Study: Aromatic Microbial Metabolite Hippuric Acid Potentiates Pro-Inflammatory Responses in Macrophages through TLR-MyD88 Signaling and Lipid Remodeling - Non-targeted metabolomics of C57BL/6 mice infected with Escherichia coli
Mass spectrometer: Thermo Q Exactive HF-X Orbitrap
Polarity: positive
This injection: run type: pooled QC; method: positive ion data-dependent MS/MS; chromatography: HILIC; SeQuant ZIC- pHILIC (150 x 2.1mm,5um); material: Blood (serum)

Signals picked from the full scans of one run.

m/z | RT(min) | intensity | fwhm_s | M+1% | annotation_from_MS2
118.0866 | 2.06 | 7.0e6 | 17 | - |
212.0956 | 2.12 | 5.2e7 | 8 | - |
74.0966 | 2.12 | 2.0e7 | 5 | 5 |
192.1600 | 2.12 | 1.1e7 | 9 | - | Triisopropanolamine, C9H21NO3 [M+H]+
74.0966 | 2.32 | 1.8e7 | 26 | - |
192.1600 | 2.32 | 1.3e7 | 6 | - | Triisopropanolamine, C9H21NO3 [M+H]+
192.1600 | 2.41 | 1.5e7 | 7 | - | Triisopropanolamine, C9H21NO3 [M+H]+
192.1600 | 2.50 | 1.5e7 | 9 | - | Triisopropanolamine, C9H21NO3 [M+H]+
139.1234 | 2.50 | 6.5e6 | 38 | - | C8H15N2+
202.1807 | 2.58 | 1.6e7 | 8 | - | 4-Hydroxy-1-(2-hydroxyethyl)-2,2,6,6-tetramethylpiperidine, C11H23NO2 [M+H]+
192.1600 | 2.62 | 1.2e7 | 9 | - | Triisopropanolamine, C9H21NO3 [M+H]+
202.1807 | 2.64 | 2.6e7 | 3 | 12 | 4-Hydroxy-1-(2-hydroxyethyl)-2,2,6,6-tetramethylpiperidine, C11H23NO2 [M+H]+
151.0969 | 2.64 | 8.0e6 | 18 | - |
74.0967 | 2.69 | 9.0e6 | 4 | - |
202.1807 | 2.71 | 5.1e7 | 4 | 12 |
168.1235 | 2.72 | 7.3e6 | 27 | - | C6H18NO4+
123.0556 | 2.74 | 1.8e7 | 10 | - |
195.1233 | 2.75 | 7.8e6 | 39 | - |
496.3408 | 2.76 | 1.7e8 | 32 | 27 | LPC 16:0, C24H50NO7P [M+H]+
520.3410 | 2.76 | 1.1e8 | 37 | 28 | LPC 18:2, C26H50NO7P [M+H]+
523.3600 | 2.76 | 9.6e6 | 34 | - |
151.0969 | 2.76 | 9.3e6 | 28 | 8 |
74.0966 | 2.76 | 7.0e6 | 4 | - |
186.0862 | 2.79 | 1.6e7 | 4 | - |
202.1806 | 2.81 | 8.6e8 | 4 | 12 | 4-Hydroxy-1-(2-hydroxyethyl)-2,2,6,6-tetramethylpiperidine, C11H23NO2 [M+H]+
123.0556 | 2.81 | 1.2e8 | 3 | 6 |
102.0917 | 2.81 | 1.8e7 | 4 | 6 | C5H12NO+
148.0431 | 2.81 | 1.2e7 | 3 | 4 |
111.0540 | 2.81 | 1.1e7 | 3 | - |
426.3221 | 2.81 | 1.0e7 | 4 | 23 | CAR 17:2;O, C24H43NO5 [M+H]+
50.5444 | 2.81 | 8.0e6 | 4 | - |
355.2637 | 2.81 | 7.6e6 | 4 | 22 |
50.5448 | 2.81 | 6.6e6 | 4 | - |
153.0663 | 2.82 | 8.6e7 | 2 | 7 | C7H9N2O2+
266.1521 | 2.82 | 6.0e7 | 4 | 11 |
247.1083 | 2.82 | 1.6e7 | 4 | 14 |
134.0604 | 2.83 | 7.8e7 | 4 | 9 |
136.0397 | 2.83 | 7.2e6 | 4 | 7 |
127.0506 | 2.84 | 7.0e6 | 4 | 7 |
212.0956 | 2.87 | 1.6e7 | 5 | - |
74.0966 | 2.88 | 1.0e7 | 6 | - |
260.1862 | 2.97 | 7.3e6 | 9 | 13 |
212.0956 | 3.00 | 2.1e7 | 8 | - |
74.0966 | 3.05 | 9.5e6 | 14 | - |
212.0957 | 3.06 | 2.3e7 | 5 | - |
220.1185 | 3.11 | 1.6e7 | 3 | - | pantothenic acid, C9H17NO5 [M+H]+
74.0966 | 3.21 | 9.1e6 | 9 | - |
220.1185 | 3.27 | 5.7e7 | 9 | 9 |
212.0956 | 3.27 | 2.7e7 | 11 | - |
74.0967 | 3.32 | 9.2e6 | 16 | - |
118.0866 | 3.32 | 7.1e6 | 31 | - |
202.1807 | 3.35 | 3.7e7 | 5 | - | 4-Hydroxy-1-(2-hydroxyethyl)-2,2,6,6-tetramethylpiperidine, C11H23NO2 [M+H]+
212.0957 | 3.35 | 2.8e7 | 5 | - |
212.0957 | 3.40 | 2.6e7 | 16 | - |
212.0956 | 3.72 | 2.7e7 | 6 | - |
74.0967 | 3.74 | 6.8e6 | 7 | - |
202.1807 | 3.78 | 2.5e7 | 9 | - | 4-Hydroxy-1-(2-hydroxyethyl)-2,2,6,6-tetramethylpiperidine, C11H23NO2 [M+H]+
220.1185 | 3.78 | 6.6e6 | 39 | - | pantothenic acid, C9H17NO5 [M+H]+
232.1549 | 3.80 | 3.3e7 | 16 | 12 | C11H22NO4+
74.0967 | 3.83 | 6.8e6 | 9 | - |
212.0957 | 3.87 | 2.9e7 | 9 | 7 |
114.0666 | 4.04 | 2.3e7 | 5 | - |
114.0666 | 4.08 | 5.4e7 | 4 | - |
141.0663 | 4.11 | 1.1e7 | 18 | 6 |
114.0666 | 4.13 | 7.5e7 | 3 | 7 |
114.0665 | 4.20 | 1.6e8 | 5 | - |
114.0666 | 4.24 | 1.9e8 | 3 | - |
114.0665 | 4.27 | 2.2e8 | 12 | 5 |
227.1257 | 4.31 | 8.8e6 | 11 | 8 | C8H15N6O2+
137.0813 | 4.47 | 2.0e7 | 7 | - |
154.1078 | 4.50 | 6.9e6 | 15 | - | C5H16NO4+
326.1987 | 4.57 | 1.6e7 | 17 | 12 |
137.0813 | 4.59 | 2.6e7 | 10 | 5 |
61.0400 | 4.66 | 1.1e7 | 3 | - |
218.1393 | 4.70 | 1.4e7 | 15 | 11 |
61.0399 | 4.74 | 9.7e7 | 3 | - |
121.0723 | 4.74 | 3.1e7 | 3 | - |
61.0399 | 4.76 | 1.1e8 | 3 | 0 |
218.1392 | 4.76 | 1.6e7 | 5 | - |
61.0399 | 4.77 | 1.2e8 | 3 | 0 |
61.0399 | 4.80 | 1.9e8 | 3 | 0 |
121.0723 | 4.80 | 6.7e7 | 5 | - | C2H9N4O2+
61.0399 | 4.82 | 1.9e8 | 4 | 0 |
61.0399 | 4.83 | 2.1e8 | 3 | 1 |
218.1392 | 4.84 | 1.6e7 | 5 | - |
61.0399 | 4.86 | 2.4e8 | 3 | 0 |
121.0724 | 4.86 | 1.0e8 | 3 | - | C2H9N4O2+
102.0665 | 4.86 | 8.8e6 | 3 | - |
85.1324 | 4.87 | 9.4e6 | 5 | - |
61.0399 | 4.88 | 2.8e8 | 2 | 0 |
121.0723 | 4.88 | 1.1e8 | 3 | - | C2H9N4O2+
61.0399 | 4.91 | 2.8e8 | 8 | 0 |
218.1392 | 4.93 | 1.3e7 | 7 | - |
102.0665 | 4.93 | 1.2e7 | 7 | 3 |
121.0723 | 4.94 | 1.2e8 | 3 | - |
102.0665 | 4.98 | 1.2e7 | 5 | 3 |
166.0867 | 4.98 | 7.8e6 | 5 | - | C9H12NO2+
61.0399 | 5.00 | 3.0e8 | 5 | 0 |
61.0400 | 5.01 | 3.2e8 | 3 | 0 |
121.0723 | 5.01 | 1.2e8 | 7 | - |
